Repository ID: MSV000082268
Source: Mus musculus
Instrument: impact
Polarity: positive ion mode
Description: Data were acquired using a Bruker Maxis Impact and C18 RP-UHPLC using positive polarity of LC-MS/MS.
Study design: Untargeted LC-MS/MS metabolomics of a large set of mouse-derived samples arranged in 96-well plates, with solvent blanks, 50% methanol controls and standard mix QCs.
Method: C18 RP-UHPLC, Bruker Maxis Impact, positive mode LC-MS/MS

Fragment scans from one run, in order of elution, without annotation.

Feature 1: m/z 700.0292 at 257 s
-----
70.0656 ... 6
120.0789 ... 100
121.0823 ... 6
129.0986 ... 6
141.0984 ... 8
169.0944 ... 11
199.1038 ... 11
217.1301 ... 35
219.1430 ... 9
227.0976 ... 25
228.1046 ... 6
245.1242 ... 14
247.1367 ... 6
267.1449 ... 68
268.1484 ... 17
295.1386 ... 61
296.1412 ... 12
326.1640 ... 14
394.2045 ... 13
694.8613 ... 19
695.3649 ... 13
695.8611 ... 8
-----

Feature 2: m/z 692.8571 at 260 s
-----
120.0787 ... 84
121.0820 ... 9
204.1306 ... 10
217.1295 ... 18
219.1454 ... 9
227.0988 ... 28
245.1239 ... 16
267.1444 ... 100
268.1476 ... 21
295.1390 ... 99
296.1419 ... 20
326.1659 ... 30
351.1968 ... 18
394.2058 ... 31
395.2096 ... 8
450.2640 ... 10
460.7389 ... 10
465.2423 ... 7
471.2168 ... 9
473.2322 ... 9
676.3553 ... 40
677.3586 ... 16
-----

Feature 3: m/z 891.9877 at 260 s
-----
136.0729 ... 61
169.1305 ... 23
181.0932 ... 38
183.1453 ... 16
197.1248 ... 18
211.1403 ... 19
258.1048 ... 14
275.0966 ... 16
292.1238 ... 100
293.1273 ... 19
310.2081 ... 12
326.1656 ... 9
342.2337 ... 42
421.1647 ... 70
422.1666 ... 15
617.2847 ... 15
681.4074 ... 25
681.9078 ... 23
682.4091 ... 9
730.3666 ... 14
745.9278 ... 11
891.9885 ... 80
-----

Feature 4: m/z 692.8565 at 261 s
-----
120.0787 ... 87
121.0814 ... 8
199.1046 ... 7
204.1304 ... 11
217.1293 ... 17
219.1439 ... 9
227.0983 ... 30
245.1243 ... 17
247.1396 ... 9
267.1439 ... 100
268.1464 ... 24
295.1386 ... 95
296.1423 ... 21
326.1654 ... 32
351.1964 ... 21
394.2045 ... 25
450.2630 ... 9
460.7404 ... 8
471.2152 ... 11
473.2323 ... 9
676.3534 ... 39
677.3564 ... 15
-----

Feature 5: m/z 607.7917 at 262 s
-----
120.0781 ... 43
166.0836 ... 41
199.1035 ... 35
217.1285 ... 36
227.0980 ... 100
228.0983 ... 23
245.1238 ... 42
264.1179 ... 24
265.1488 ... 29
282.1309 ... 23
297.1542 ... 39
325.1479 ... 19
326.1637 ... 17
327.1638 ... 69
345.1745 ... 23
355.1573 ... 27
363.1843 ... 19
396.1849 ... 20
426.1939 ... 63
444.2067 ... 29
471.2176 ... 40
542.2515 ... 15
-----

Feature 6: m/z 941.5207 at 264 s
-----
136.0731 ... 40
169.1302 ... 12
181.0938 ... 24
197.1246 ... 12
211.1404 ... 13
231.1659 ... 14
275.0974 ... 12
292.1237 ... 71
293.1267 ... 12
421.1643 ... 58
422.1673 ... 13
441.2993 ... 25
615.8607 ... 12
617.2822 ... 13
730.3641 ... 18
730.9401 ... 20
731.4409 ... 17
825.9395 ... 18
826.4402 ... 16
882.4804 ... 14
882.9816 ... 14
941.5206 ... 100
-----

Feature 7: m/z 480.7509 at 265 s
-----
70.0645 ... 7
86.0948 ... 11
91.0541 ... 5
119.0458 ... 9
136.0730 ... 100
137.0768 ... 11
147.0406 ... 12
167.0807 ... 5
169.1304 ... 15
181.0936 ... 34
202.0819 ... 5
227.0997 ... 5
275.0960 ... 8
292.1233 ... 19
352.6569 ... 7
409.1989 ... 9
421.1670 ... 10
422.1653 ... 5
457.7227 ... 11
458.2249 ... 9
460.2258 ... 5
466.2361 ... 7
-----

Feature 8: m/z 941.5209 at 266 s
-----
136.0732 ... 56
169.1304 ... 18
181.0940 ... 38
197.1250 ... 17
211.1402 ... 18
231.1663 ... 22
258.1033 ... 15
275.0974 ... 19
292.1240 ... 100
293.1270 ... 16
421.1647 ... 78
422.1674 ... 18
441.2998 ... 32
615.8598 ... 15
617.2820 ... 16
730.3638 ... 20
730.9399 ... 22
731.4429 ... 18
825.9396 ... 18
826.4421 ... 18
882.9803 ... 14
941.5209 ... 97
-----

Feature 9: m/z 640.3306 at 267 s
-----
91.0536 ... 7
120.0785 ... 5
136.0729 ... 100
137.0760 ... 14
169.1287 ... 9
181.0545 ... 5
181.0924 ... 36
197.1243 ... 7
258.0955 ... 5
275.1014 ... 6
292.1238 ... 19
413.2079 ... 5
545.7446 ... 5
563.2843 ... 5
564.7223 ... 10
581.3064 ... 5
-----

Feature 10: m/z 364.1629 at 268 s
-----
72.0807 ... 3
103.0520 ... 18
120.0786 ... 100
121.0833 ... 5
131.0467 ... 3
219.1448 ... 3
221.0940 ... 4
222.0995 ... 7
228.0962 ... 3
235.0843 ... 3
236.0991 ... 3
244.0897 ... 3
258.0870 ... 3
284.1233 ... 3
285.1238 ... 6
301.0783 ... 4
317.1400 ... 3
326.1390 ... 40
335.1497 ... 4
340.1382 ... 4
341.1424 ... 6
349.1478 ... 3
-----

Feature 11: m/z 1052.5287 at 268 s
-----
217.1300 ... 11
227.0982 ... 26
245.1237 ... 13
247.1393 ... 9
316.1595 ... 10
318.1756 ... 11
326.1652 ... 36
415.2268 ... 9
471.2159 ... 17
491.2419 ... 100
492.2460 ... 25
534.3004 ... 9
562.2922 ... 16
570.2831 ... 19
735.3585 ... 83
736.3620 ... 38
788.3858 ... 8
806.3950 ... 23
807.3991 ... 10
887.4520 ... 14
888.4564 ... 8
1052.5291 ... 55
-----

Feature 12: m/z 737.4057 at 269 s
-----
70.0648 ... 12
110.0696 ... 16
171.0741 ... 10
183.1454 ... 72
184.1490 ... 10
189.0848 ... 17
211.1400 ... 62
212.1439 ... 9
217.0777 ... 48
245.1812 ... 24
251.1455 ... 13
316.1437 ... 12
342.2333 ... 100
343.2357 ... 25
461.2793 ... 11
461.7256 ... 12
510.2523 ... 9
559.2259 ... 13
566.7948 ... 10
615.3199 ... 23
615.8218 ... 17
672.3107 ... 12
-----

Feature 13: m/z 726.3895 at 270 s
-----
136.0717 ... 16
150.0573 ... 25
169.1298 ... 44
197.1252 ... 69
199.1033 ... 52
227.0986 ... 100
228.1048 ... 17
242.1455 ... 15
249.1225 ... 37
295.1830 ... 18
296.1922 ... 97
297.1933 ... 20
326.1657 ... 61
327.1669 ... 21
342.1761 ... 34
395.2589 ... 43
455.2560 ... 38
475.2134 ... 78
476.2206 ... 25
492.3064 ... 25
583.3147 ... 68
584.3179 ... 30
-----

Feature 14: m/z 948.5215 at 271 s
-----
136.0732 ... 25
169.1308 ... 25
183.1460 ... 16
197.1256 ... 31
211.1401 ... 21
231.1662 ... 23
279.1290 ... 76
307.1231 ... 78
310.2048 ... 18
436.1647 ... 57
441.3008 ... 29
615.8582 ... 21
632.2805 ... 22
730.9402 ... 38
731.4418 ... 29
731.9415 ... 17
745.3638 ... 28
833.4373 ... 20
833.9393 ... 16
889.9799 ... 18
890.4794 ... 16
948.5178 ... 100
-----

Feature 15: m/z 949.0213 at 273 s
-----
136.0731 ... 27
169.1308 ... 34
183.1454 ... 15
197.1250 ... 35
211.1403 ... 24
231.1670 ... 30
279.1285 ... 83
280.1305 ... 15
307.1226 ... 100
310.2074 ... 20
436.1647 ... 45
437.1684 ... 14
441.2996 ... 28
559.3177 ... 14
615.8620 ... 22
632.2829 ... 21
730.9415 ... 26
731.4395 ... 27
731.9442 ... 14
745.3652 ... 21
833.9395 ... 16
949.0190 ... 73
-----

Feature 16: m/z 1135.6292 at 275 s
-----
211.1383 ... 17
230.1345 ... 17
260.1534 ... 17
277.1847 ... 21
305.1815 ... 25
307.1973 ... 32
317.1816 ... 26
335.1912 ... 49
441.2999 ... 39
455.2603 ... 20
498.2535 ... 24
601.3240 ... 100
602.3281 ... 31
626.3111 ... 24
725.3381 ... 25
755.3494 ... 49
756.3510 ... 26
1108.1105 ... 41
1108.6132 ... 34
1109.1168 ... 32
1109.6176 ... 17
1126.6189 ... 18
-----

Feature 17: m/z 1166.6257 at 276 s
-----
201.1200 ... 50
296.1915 ... 26
300.1861 ... 87
340.1551 ... 32
463.2472 ... 27
537.2915 ... 23
583.3134 ... 33
638.3391 ... 39
828.4485 ... 100
828.9492 ... 81
829.4540 ... 42
896.4952 ... 36
896.8321 ... 41
897.1658 ... 34
897.5036 ... 24
988.0095 ... 49
988.5103 ... 40
989.0110 ... 24
1032.5933 ... 36
1033.5947 ... 20
1073.5895 ... 22
1166.6229 ... 27
-----

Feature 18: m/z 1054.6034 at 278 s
-----
136.0732 ... 18
199.1764 ... 14
211.1400 ... 10
227.1711 ... 29
258.1036 ... 14
292.1238 ... 30
390.2325 ... 14
421.1643 ... 28
441.2992 ... 27
518.2882 ... 19
534.2466 ... 15
619.3347 ... 11
647.3281 ... 54
648.3319 ... 19
730.9407 ... 9
843.4479 ... 10
939.0205 ... 12
939.5236 ... 11
956.5288 ... 12
995.5626 ... 10
996.0627 ... 10
1054.6027 ... 100
-----

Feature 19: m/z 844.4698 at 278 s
-----
183.1461 ... 37
187.1407 ... 89
188.1441 ... 11
211.1403 ... 43
212.1428 ... 7
215.1347 ... 47
245.1811 ... 10
316.1804 ... 9
342.2328 ... 100
343.2354 ... 22
413.1942 ... 5
431.2080 ... 15
461.2768 ... 5
502.2791 ... 6
530.2740 ... 7
552.3640 ... 11
607.3038 ... 7
673.8572 ... 5
779.4249 ... 6
809.3646 ... 6
828.9512 ... 7
844.4694 ... 20
-----

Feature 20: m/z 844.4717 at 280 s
-----
136.0732 ... 26
169.1303 ... 20
183.1459 ... 35
187.1410 ... 100
197.1237 ... 31
211.1404 ... 52
215.1347 ... 51
217.1283 ... 26
227.0959 ... 21
296.1904 ... 32
337.2182 ... 21
340.1536 ... 34
342.1768 ... 22
342.2327 ... 65
343.2364 ... 24
537.2918 ... 24
583.3135 ... 28
638.3384 ... 30
728.3765 ... 24
828.4517 ... 39
828.9473 ... 38
829.4521 ... 30
-----

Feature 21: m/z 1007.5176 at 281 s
-----
197.1245 ... 34
199.1045 ... 28
227.0986 ... 60
249.1241 ... 23
296.1916 ... 32
308.1925 ... 22
326.1664 ... 48
340.1554 ... 34
341.1486 ... 20
342.1725 ... 31
343.1607 ... 21
371.1547 ... 25
395.2564 ... 21
409.2378 ... 29
453.2367 ... 27
455.2546 ... 27
475.2143 ... 93
476.2184 ... 20
537.2937 ... 27
583.3138 ... 100
584.3182 ... 34
638.3385 ... 47
-----

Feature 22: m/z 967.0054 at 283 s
-----
197.1243 ... 33
199.1050 ... 25
201.1198 ... 24
217.1303 ... 28
227.0982 ... 68
235.1391 ... 29
245.1240 ... 25
263.1337 ... 27
296.1921 ... 44
326.1651 ... 51
340.1543 ... 26
342.1739 ... 42
455.2567 ... 41
475.2130 ... 92
476.2150 ... 28
583.3134 ... 100
584.3170 ... 37
620.3289 ... 22
638.3394 ... 39
887.9536 ... 25
888.4551 ... 23
908.4738 ... 22
-----

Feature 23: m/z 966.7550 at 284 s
-----
136.0725 ... 26
169.1306 ... 23
197.1246 ... 30
199.1049 ... 28
217.1282 ... 30
227.0984 ... 87
235.1392 ... 36
245.1245 ... 35
249.1212 ... 32
296.1911 ... 52
326.1656 ... 43
340.1539 ... 31
342.1746 ... 35
409.2388 ... 23
455.2579 ... 48
475.2141 ... 92
476.2168 ... 28
537.2946 ... 29
583.3142 ... 100
584.3145 ... 42
638.3384 ... 56
888.4503 ... 27
-----

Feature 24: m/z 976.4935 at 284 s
-----
136.0721 ... 65
197.1258 ... 22
217.1294 ... 82
226.1122 ... 24
227.0989 ... 25
235.1395 ... 100
245.1243 ... 57
263.1333 ... 53
296.1907 ... 21
308.1894 ... 18
326.1661 ... 18
340.1536 ... 58
453.2373 ... 24
475.2150 ... 33
578.2905 ... 19
638.3370 ... 21
700.3459 ... 27
709.6890 ... 24
710.0245 ... 25
710.3536 ... 25
756.8846 ... 30
757.3933 ... 20
-----

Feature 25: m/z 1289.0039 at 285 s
-----
199.1035 ... 8
227.0983 ... 32
249.1221 ... 7
326.1648 ... 34
342.1761 ... 8
455.2577 ... 14
472.2838 ... 6
475.2138 ... 100
476.2172 ... 23
477.2167 ... 7
555.3217 ... 6
583.3146 ... 56
584.3149 ... 17
603.2711 ... 8
638.3408 ... 9
887.9492 ... 12
888.4531 ... 10
1032.5917 ... 13
1033.5961 ... 7
1057.5210 ... 24
1058.5232 ... 14
1059.5286 ... 6
-----

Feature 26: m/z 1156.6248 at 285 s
-----
201.1193 ... 41
226.1147 ... 32
300.1859 ... 73
340.1555 ... 89
453.2383 ... 63
463.2456 ... 35
537.2928 ... 34
583.3142 ... 41
638.3354 ... 38
707.3615 ... 32
828.4476 ... 89
828.9514 ... 100
829.4515 ... 44
896.4954 ... 67
896.8293 ... 76
897.1628 ... 61
897.4993 ... 36
968.0052 ... 45
968.5100 ... 45
969.0091 ... 33
1032.5884 ... 52
1033.5911 ... 29
-----

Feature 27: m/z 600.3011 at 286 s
-----
120.0786 ... 100
121.0817 ... 13
166.0839 ... 35
169.0938 ... 11
199.1035 ... 31
217.1295 ... 33
227.0976 ... 65
245.1243 ... 41
265.1489 ... 15
267.1444 ... 68
268.1492 ... 10
295.1381 ... 70
296.1438 ... 10
316.1608 ... 10
326.1650 ... 17
374.1653 ... 10
392.1890 ... 12
394.2044 ... 31
465.2429 ... 12
471.2184 ... 13
491.2417 ... 12
562.2910 ... 11
-----

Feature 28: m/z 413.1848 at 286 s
-----
103.0532 ... 10
120.0785 ... 100
121.0803 ... 14
222.0978 ... 8
227.0913 ... 4
255.0992 ... 4
267.1441 ... 5
326.1387 ... 10
335.1561 ... 13
349.1559 ... 4
358.1542 ... 11
358.6589 ... 4
360.1621 ... 4
389.6639 ... 4
390.6652 ... 4
391.1653 ... 5
399.6728 ... 21
400.1687 ... 13
400.6813 ... 6
-----

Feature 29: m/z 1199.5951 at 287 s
-----
227.0980 ... 21
245.1181 ... 15
295.1395 ... 26
326.1641 ... 28
394.2050 ... 31
465.2418 ... 20
466.2470 ... 8
471.2157 ... 15
491.2425 ... 82
492.2443 ... 22
562.2942 ... 12
570.2821 ... 19
638.3192 ... 10
709.3581 ... 27
710.3618 ... 12
735.3582 ... 100
736.3625 ... 40
737.3656 ... 9
806.3930 ... 24
807.3950 ... 10
1034.5165 ... 9
1199.5918 ... 67
-----

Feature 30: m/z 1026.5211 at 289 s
-----
120.0789 ... 14
136.0720 ... 20
173.1248 ... 40
197.1243 ... 11
201.1200 ... 88
217.1282 ... 13
226.1141 ... 14
227.0992 ... 13
296.1916 ... 10
300.1853 ... 100
301.1903 ... 21
340.1573 ... 18
435.2540 ... 11
453.2397 ... 13
463.2487 ... 23
464.2530 ... 9
475.2152 ... 30
476.2144 ... 9
537.2928 ... 9
638.3365 ... 9
710.0214 ... 10
860.7601 ... 12
-----

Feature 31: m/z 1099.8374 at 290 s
-----
197.1243 ... 28
201.1198 ... 31
226.1121 ... 18
296.1916 ... 19
300.1861 ... 43
340.1563 ... 44
453.2361 ... 29
463.2468 ... 17
583.3123 ... 29
638.3394 ... 32
706.3923 ... 17
707.3646 ... 17
714.8703 ... 100
715.3707 ... 90
715.8748 ... 35
716.3717 ... 19
834.4604 ... 19
933.5232 ... 25
968.0087 ... 18
968.5107 ... 20
1032.5880 ... 37
1033.5850 ... 21
-----

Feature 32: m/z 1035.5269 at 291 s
-----
120.0779 ... 24
159.1087 ... 18
201.1202 ... 15
212.1376 ... 20
226.1135 ... 17
231.1663 ... 20
295.1703 ... 22
296.1899 ... 15
323.1664 ... 41
392.1865 ... 68
395.2199 ... 22
410.1934 ... 47
463.2570 ... 15
491.2578 ... 45
492.2526 ... 15
526.2687 ... 20
583.3164 ... 20
640.3569 ... 100
641.3572 ... 29
673.3218 ... 18
809.3671 ... 15
922.4556 ... 17
-----

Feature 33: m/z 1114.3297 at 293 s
-----
199.1057 ... 18
227.0976 ... 67
249.1211 ... 22
296.1895 ... 18
326.1651 ... 45
340.1571 ... 23
342.1781 ... 25
365.2154 ... 21
453.2363 ... 30
455.2604 ... 25
475.2151 ... 100
476.2157 ... 23
583.3141 ... 100
584.3157 ... 34
609.3262 ... 19
638.3378 ... 25
728.3799 ... 44
891.4417 ... 28
1032.5922 ... 28
1033.5889 ... 24
1057.5219 ... 37
1058.5244 ... 30
-----

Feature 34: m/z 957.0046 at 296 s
-----
197.1245 ... 31
226.1156 ... 38
227.0982 ... 93
235.1398 ... 25
249.1220 ... 31
312.1609 ... 25
326.1679 ... 60
340.1568 ... 88
342.1745 ... 37
360.1839 ... 25
365.2121 ... 29
453.2370 ... 39
455.2554 ... 39
472.2869 ... 27
475.2148 ... 92
476.2192 ... 26
583.3141 ... 100
584.3181 ... 50
609.3298 ... 30
638.3419 ... 39
809.4000 ... 36
868.4542 ... 25
-----

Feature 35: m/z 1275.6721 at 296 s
-----
227.0993 ... 30
308.1912 ... 8
326.1655 ... 30
340.1562 ... 11
395.2589 ... 8
409.2390 ... 10
455.2579 ... 12
475.2146 ... 100
476.2177 ... 21
537.2927 ... 7
583.3145 ... 59
584.3175 ... 24
603.2717 ... 8
638.3406 ... 28
639.3436 ... 8
867.9510 ... 11
868.4524 ... 9
871.4600 ... 9
1032.5942 ... 22
1033.5997 ... 14
1057.5214 ... 39
1058.5260 ... 19
-----

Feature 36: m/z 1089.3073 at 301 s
-----
120.0797 ... 10
159.1102 ... 17
187.1404 ... 25
212.1356 ... 11
215.1336 ... 14
231.1664 ... 13
295.1364 ... 11
296.1550 ... 11
323.1643 ... 45
392.1874 ... 50
393.1903 ... 13
395.2179 ... 18
410.1960 ... 38
491.2531 ... 31
492.2490 ... 15
509.2617 ... 16
526.2655 ... 12
543.3032 ... 12
640.3570 ... 100
641.3585 ... 37
673.3332 ... 14
1014.1879 ... 11
-----

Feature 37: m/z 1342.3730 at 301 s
-----
227.0989 ... 41
300.1872 ... 18
326.1647 ... 37
340.1573 ... 14
409.2392 ... 10
455.2556 ... 23
457.2547 ... 28
475.2145 ... 100
476.2180 ... 25
583.3126 ... 72
584.3170 ... 31
603.2703 ... 11
638.3397 ... 28
639.3441 ... 11
707.3615 ... 15
908.4719 ... 10
968.5065 ... 13
1032.5945 ... 23
1033.5929 ... 16
1057.5197 ... 45
1058.5255 ... 25
1071.5671 ... 11
-----

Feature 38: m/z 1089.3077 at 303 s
-----
120.0777 ... 16
187.1398 ... 29
195.1103 ... 15
212.1322 ... 13
215.1355 ... 17
226.1165 ... 12
231.1669 ... 19
295.1367 ... 17
323.1673 ... 62
392.1864 ... 56
393.1892 ... 18
395.2235 ... 17
410.1950 ... 37
491.2559 ... 43
492.2562 ... 15
509.2633 ... 16
526.2629 ... 16
543.3060 ... 16
640.3559 ... 100
641.3595 ... 35
673.3245 ... 11
1014.5259 ... 12
-----

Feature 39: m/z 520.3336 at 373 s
-----
86.0943 ... 5
124.9975 ... 10
184.0706 ... 100
185.0750 ... 10
359.1634 ... 3
373.2192 ... 4
520.3332 ... 4
-----

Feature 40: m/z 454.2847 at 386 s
-----
155.0069 ... 5
173.0188 ... 3
216.0573 ... 3
239.2290 ... 3
257.2444 ... 2
282.2759 ... 21
283.2798 ... 3
313.2698 ... 100
314.2726 ... 29
315.2744 ... 3
393.2372 ... 4
-----

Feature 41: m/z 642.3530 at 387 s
-----
122.0592 ... 9
134.0590 ... 4
140.0675 ... 6
152.0680 ... 18
170.0796 ... 5
188.0902 ... 40
189.0937 ... 5
206.0992 ... 9
220.0329 ... 7
276.0597 ... 3
294.0701 ... 8
295.0715 ... 2
324.0810 ... 3
339.2852 ... 100
340.2878 ... 22
540.3002 ... 9
541.3054 ... 7
558.3111 ... 45
559.3176 ... 16
588.3229 ... 6
606.3318 ... 5
607.3347 ... 3
-----

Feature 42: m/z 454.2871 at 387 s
-----
85.1019 ... 2
98.9835 ... 4
109.1000 ... 3
155.0118 ... 5
216.0580 ... 2
239.2306 ... 3
282.2746 ... 20
283.2807 ... 5
313.2700 ... 100
314.2732 ... 29
315.2735 ... 4
-----

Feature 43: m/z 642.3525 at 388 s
-----
122.0578 ... 8
140.0672 ... 7
152.0681 ... 15
170.0788 ... 9
188.0881 ... 34
189.0919 ... 4
206.0968 ... 6
220.0344 ... 11
276.0602 ... 4
294.0693 ... 13
339.2850 ... 100
340.2891 ... 30
341.3040 ... 4
540.2995 ... 18
541.3047 ... 4
558.3101 ... 44
559.3149 ... 15
560.3259 ... 4
588.3254 ... 4
606.3306 ... 8
-----

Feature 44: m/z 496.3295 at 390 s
-----
86.0960 ... 3
104.1052 ... 19
105.1074 ... 3
124.9967 ... 7
184.0706 ... 100
185.0746 ... 5
224.1414 ... 34
225.1474 ... 7
258.1040 ... 2
313.2672 ... 5
478.3214 ... 3
496.3324 ... 20
-----

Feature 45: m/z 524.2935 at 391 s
-----
98.9838 ... 11
121.0978 ... 5
155.0088 ... 6
173.0190 ... 10
265.2492 ... 7
339.2855 ... 100
340.2890 ... 26
352.2745 ... 7
353.1923 ... 7
-----

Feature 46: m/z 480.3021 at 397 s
-----
81.0684 ... 2
83.0860 ... 2
95.0852 ... 2
155.0079 ... 4
173.0188 ... 3
216.0595 ... 3
265.2479 ... 3
308.2902 ... 18
309.2931 ... 5
339.2850 ... 100
340.2882 ... 26
-----

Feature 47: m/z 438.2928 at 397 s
-----
142.0213 ... 3
155.0091 ... 7
266.2799 ... 100
267.2827 ... 23
284.2924 ... 20
285.2955 ... 4
364.2540 ... 6
419.1748 ... 2
420.2794 ... 5
438.2931 ... 9
-----

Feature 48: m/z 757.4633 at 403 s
-----
133.0843 ... 1
757.4630 ... 100
-----

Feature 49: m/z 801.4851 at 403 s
-----
801.4894 ... 100
-----

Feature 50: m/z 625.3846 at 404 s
-----
331.9488 ... 2
393.9656 ... 3
413.9716 ... 2
455.9824 ... 2
475.9867 ... 3
477.9839 ... 5
539.9988 ... 13
541.0042 ... 3
558.0095 ... 5
622.0212 ... 100
623.0240 ... 25
625.3843 ... 30
-----

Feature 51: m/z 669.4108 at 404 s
-----
669.4102 ... 100
-----

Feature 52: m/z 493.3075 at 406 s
-----
259.1153 ... 5
337.1983 ... 7
355.2059 ... 11
493.3072 ... 100
-----

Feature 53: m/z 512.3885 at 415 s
-----
102.0895 ... 9
123.1157 ... 17
124.1229 ... 3
255.2283 ... 37
256.2338 ... 6
272.2571 ... 4
312.2234 ... 3
312.2851 ... 100
313.2888 ... 17
314.2881 ... 3
338.3016 ... 7
512.3893 ... 17
-----

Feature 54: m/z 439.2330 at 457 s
-----
319.1926 ... 16
320.1971 ... 6
337.2015 ... 100
338.2025 ... 22
355.2110 ... 17
393.2282 ... 4
-----

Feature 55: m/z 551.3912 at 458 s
-----
95.0843 ... 4
123.1147 ... 3
131.0001 ... 12
133.0996 ... 3
149.0105 ... 18
167.0214 ... 9
197.1170 ... 30
206.1225 ... 34
223.0447 ... 3
243.1407 ... 16
263.2325 ... 8
319.1901 ... 13
337.2013 ... 71
337.2699 ... 7
338.2050 ... 17
339.2085 ... 3
355.2114 ... 11
356.2151 ... 3
374.2538 ... 100
374.7552 ... 50
375.2565 ... 17
393.2262 ... 6
-----

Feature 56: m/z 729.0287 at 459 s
-----
197.1175 ... 5
206.1222 ... 5
243.1399 ... 4
337.2010 ... 7
374.2538 ... 68
374.7554 ... 34
375.2564 ... 10
375.7579 ... 2
377.2621 ... 100
378.2651 ... 17
393.2266 ... 2
-----

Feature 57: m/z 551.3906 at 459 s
-----
95.0848 ... 5
109.0998 ... 4
123.1161 ... 5
130.9998 ... 18
149.0105 ... 24
163.1463 ... 3
167.0204 ... 17
197.1171 ... 35
206.1224 ... 38
223.0466 ... 5
243.1408 ... 18
263.2332 ... 11
319.1918 ... 17
320.1918 ... 5
337.2010 ... 88
337.2692 ... 8
338.2052 ... 19
355.2108 ... 13
374.2536 ... 100
374.7554 ... 53
375.2562 ... 14
393.2274 ... 8
-----

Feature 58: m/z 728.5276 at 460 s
-----
197.1172 ... 6
206.1222 ... 6
243.1399 ... 4
337.2011 ... 8
374.2538 ... 68
374.7556 ... 35
375.2564 ... 10
375.7584 ... 2
377.2622 ... 100
378.2654 ... 16
393.2260 ... 2
-----

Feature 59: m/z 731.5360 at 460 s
-----
197.1166 ... 5
206.1217 ... 6
243.1407 ... 4
337.2012 ... 6
374.2540 ... 50
374.7558 ... 23
375.2568 ... 6
377.2625 ... 100
378.2662 ... 25
379.2692 ... 3
-----

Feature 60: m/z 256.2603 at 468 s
-----
74.0584 ... 2
88.0752 ... 10
102.0905 ... 8
116.1037 ... 3
144.1373 ... 2
256.2609 ... 100
-----

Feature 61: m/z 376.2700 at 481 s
-----
93.0209 ... 8
93.0694 ... 6
95.0841 ... 5
112.0270 ... 54
121.0330 ... 13
130.9999 ... 24
135.1153 ... 8
149.0104 ... 43
167.0225 ... 22
223.0458 ... 46
244.1484 ... 17
265.2498 ... 5
321.2045 ... 20
322.2144 ... 5
339.2166 ... 100
340.2213 ... 26
357.2257 ... 38
358.2254 ... 9
-----

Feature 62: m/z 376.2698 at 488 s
-----
112.0263 ... 9
112.9903 ... 5
131.0000 ... 16
135.1193 ... 9
149.0117 ... 26
149.1314 ... 5
167.0214 ... 12
223.0494 ... 12
244.1495 ... 9
321.2108 ... 11
339.2179 ... 100
340.2211 ... 17
357.2256 ... 37
358.2256 ... 8
376.2741 ... 6
-----

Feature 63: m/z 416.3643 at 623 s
-----
150.0674 ... 14
151.0737 ... 100
152.0804 ... 10
191.1055 ... 16
416.3589 ... 14
-----
